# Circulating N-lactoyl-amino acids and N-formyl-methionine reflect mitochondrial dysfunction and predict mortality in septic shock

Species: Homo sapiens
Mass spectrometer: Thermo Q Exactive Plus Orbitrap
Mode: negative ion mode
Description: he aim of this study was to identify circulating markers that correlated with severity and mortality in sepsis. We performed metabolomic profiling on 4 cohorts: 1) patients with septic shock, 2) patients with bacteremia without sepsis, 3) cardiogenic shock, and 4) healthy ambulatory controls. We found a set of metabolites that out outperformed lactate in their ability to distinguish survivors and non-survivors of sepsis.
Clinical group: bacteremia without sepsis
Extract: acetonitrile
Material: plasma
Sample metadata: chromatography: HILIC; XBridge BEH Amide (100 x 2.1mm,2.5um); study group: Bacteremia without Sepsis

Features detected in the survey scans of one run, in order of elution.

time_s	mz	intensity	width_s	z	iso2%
484	565.292	1.1e5	10	1	-
484	385.172	8.9e4	12	-	-
484	216.135	6.5e4	11	-	-
484	144.066	4.9e4	32	-	-
485	369.198	1.0e6	12	1	-
485	347.216	5.9e5	11	1	-
485	195.086	4.3e5	18	1	13
485	521.328	4.3e5	10	1	-
485	91.030	2.3e5	63	-	-
485	174.102	2.2e5	13	1	-
485	467.175	1.5e5	14	1	-
485	489.157	1.1e5	12	-	-
485	543.310	7.7e4	10	-	-
485	619.305	7.7e4	10	-	-
485	231.063	7.0e4	17	-	-
485	695.440	6.1e4	8	-	-
485	167.046	6.1e4	95	-	-
485	181.072	5.7e4	36	-	-
485	391.180	5.5e4	12	-	-
485	557.304	4.3e4	10	-	-
485	317.084	4.2e4	12	-	-
486	293.063	5.1e5	20	-	-
486	271.081	4.1e5	17	1	-
486	149.045	1.6e5	106	-	-
486	445.193	1.4e5	13	-	-
486	155.046	1.1e5	49	-	-
486	132.080	9.5e4	14	-	-
486	309.037	6.4e4	17	-	-
486	175.072	4.3e4	30	-	-
486	383.193	4.2e4	13	-	-
487	163.025	7.0e4	184	-	-
487	186.077	5.4e4	37	-	-
487	173.094	5.4e4	16	-	-
487	147.041	4.8e4	28	-	-
487	127.051	4.4e4	32	-	-
489	94.981	7.5e5	94	-	-
489	325.162	9.2e4	13	-	-
489	131.078	8.8e4	12	-	-
489	461.151	6.5e4	14	-	-
489	331.182	5.9e4	11	-	-
489	487.177	4.9e4	19	-	-
489	209.081	4.6e4	13	-	-
489	221.031	4.4e4	22	-	-
489	239.115	4.2e4	12	-	-
490	135.030	8.0e5	110	-	-
490	165.040	4.5e5	144	-	-
490	341.192	3.5e5	12	1	-
490	168.078	3.2e5	22	1	-
490	189.124	3.1e5	12	1	-
490	185.091	2.7e5	16	-	-
490	131.046	2.0e5	27	-	-
490	313.089	1.8e5	14	-	-
490	333.079	1.7e5	11	-	-
490	118.051	1.4e5	33	-	-
490	104.036	1.2e5	71	-	-
490	72.993	9.0e4	476	-	-
490	355.208	7.8e4	11	-	-
490	241.086	7.4e4	12	-	-
490	327.201	5.6e4	11	-	-
490	160.111	5.3e4	8	-	-
490	219.135	4.9e4	19	-	-
490	95.980	4.7e4	108	-	-
490	230.076	4.3e4	13	-	-
491	146.095	2.6e5	12	-	-
491	107.045	1.3e5	32	-	-
491	423.195	8.7e4	13	-	-
491	241.117	5.5e4	12	-	-
491	199.106	4.5e4	12	-	-
492	267.094	1.1e5	21	-	-
492	126.017	9.7e4	228	-	-
492	279.073	8.1e4	12	-	-
492	229.080	6.9e4	19	-	-
492	243.075	6.8e4	11	-	-
493	319.063	1.1e6	17	1	6
493	265.057	2.8e5	21	1	-
493	227.101	2.6e5	27	1	-
493	132.030	2.2e5	173	-	-
493	293.176	2.1e5	207	1	-
493	313.186	2.0e5	16	1	-
493	247.166	1.3e5	11	-	-
493	331.100	1.0e5	13	-	-
493	299.170	9.5e4	26	-	-
493	361.111	6.3e4	13	-	-
495	182.032	5.5e5	269	1	-
495	258.182	5.1e4	6	-	-
495	397.041	4.7e4	15	-	-
495	126.020	4.6e4	136	-	-
496	347.060	7.5e4	24	-	-
497	161.093	4.6e4	20	-	-
499	191.011	1.1e5	27	-	-
501	385.016	4.5e4	22	-	-
502	74.025	8.4e4	57	-	-
502	251.041	8.0e4	44	-	-
506	139.026	6.4e4	110	-	-
507	177.040	5.0e4	292	-	-
513	347.095	5.5e4	13	-	-
513	357.029	4.3e4	50	-	-
514	173.129	5.7e5	11	1	-
516	191.012	1.2e5	28	-	-
516	204.971	1.1e5	191	-	-
516	220.945	6.9e4	191	-	-
519	103.040	2.8e5	102	-	-
519	411.043	5.2e4	72	-	-
522	78.959	6.4e5	255	-	-
527	191.108	5.3e4	30	-	-
529	116.929	5.3e5	8	-	-
529	191.011	1.7e5	18	-	-
529	200.955	5.7e4	222	-	-
532	94.981	5.2e5	30	-	-
533	92.035	6.8e5	9	-	-
533	133.014	6.3e5	117	-	-
536	91.030	2.1e5	15	-	-
537	190.931	6.1e4	24	-	-
541	425.998	2.3e5	67	-	-
541	463.954	2.3e5	68	1	-
541	710.979	6.5e4	42	-	-
541	583.913	6.0e4	77	-	-
542	343.978	1.4e5	47	-	-
542	465.990	6.3e4	52	-	-
544	73.030	5.5e5	68	-	-
544	88.988	3.2e5	102	-	-
544	129.019	2.9e5	6	-	-
544	191.011	2.0e5	68	-	-
546	343.973	1.3e5	54	-	-
546	118.951	5.7e4	186	-	-
547	294.993	2.0e5	56	-	-
548	300.005	6.5e4	58	-	-
549	461.965	1.2e5	65	-	-
549	191.031	6.4e4	90	-	-
549	105.047	5.6e4	444	-	-
551	200.986	1.7e5	136	-	-
551	485.936	9.0e4	75	-	-
551	122.025	7.3e4	134	-	-
551	688.997	6.8e4	40	1	-
551	191.108	6.8e4	18	-	-
551	543.968	5.4e4	60	-	-
551	372.970	4.5e4	56	-	-
552	190.036	2.4e5	76	-	-
552	91.030	2.2e5	9	-	-
552	508.001	9.2e4	56	-	-
552	293.997	6.1e4	51	-	-
552	567.939	5.4e4	60	-	-
552	116.983	4.2e4	84	-	-
553	129.019	3.0e5	14	-	-
555	92.035	7.3e5	19	-	-
555	344.013	9.0e4	51	-	-
556	191.027	1.6e5	91	-	-
556	112.040	9.4e4	202	-	-
556	190.934	5.5e4	9	-	-
557	561.931	4.9e4	70	-	-
562	136.033	4.1e5	150	-	-
563	116.929	6.5e5	15	-	-
565	74.025	7.8e4	36	-	-
565	273.891	6.1e4	79	-	-
567	147.030	2.7e5	140	-	-
589	119.035	7.0e5	174	-	-
589	198.983	6.2e4	246	-	-
590	276.950	4.2e4	226	-	-
594	298.932	1.3e5	246	-	-
596	246.981	1.8e5	212	-	-
596	286.974	5.0e4	176	-	-
599	181.009	4.5e5	227	-	-
606	262.955	8.1e4	215	-	-
610	91.030	2.0e5	40	-	-
610	74.025	7.1e4	276	-	-
619	263.012	1.1e5	243	-	-
621	282.958	2.1e5	246	1	-
621	345.015	4.9e4	216	-	-
623	260.976	2.6e5	262	-	-
636	278.932	6.8e4	222	-	-
640	91.030	2.0e5	23	-	-
640	122.025	6.1e4	21	-	-
640	247.990	4.8e4	90	-	-
641	328.984	7.1e4	191	-	-
655	364.961	9.4e4	200	-	-
657	122.025	6.1e4	9	-	-
661	191.011	6.5e4	30	-	-
668	178.973	6.6e5	283	-	-
670	305.023	8.2e4	311	-	-
672	276.895	5.1e4	178	-	-
674	256.950	7.2e4	227	-	-
675	223.020	1.7e5	368	-	-
675	91.030	1.5e5	9	-	-
675	380.935	6.2e4	180	-	-
675	314.905	5.1e4	257	-	-
676	122.025	6.1e4	22	-	-
680	191.011	8.3e4	110	-	-
684	216.928	1.7e5	274	-	-
688	176.936	6.2e4	284	-	-
688	360.935	4.8e4	200	-	-
689	91.030	1.4e5	7	-	-
692	194.946	1.3e5	284	-	-
693	174.947	6.4e5	225	-	-
694	246.950	7.7e4	206	-	-
696	254.913	4.8e4	200	-	-
702	78.959	5.3e5	44	-	-
706	234.914	1.4e5	133	-	-
706	117.019	8.2e4	85	-	-
706	198.918	4.7e4	273	-	-
707	91.030	1.4e5	29	-	-
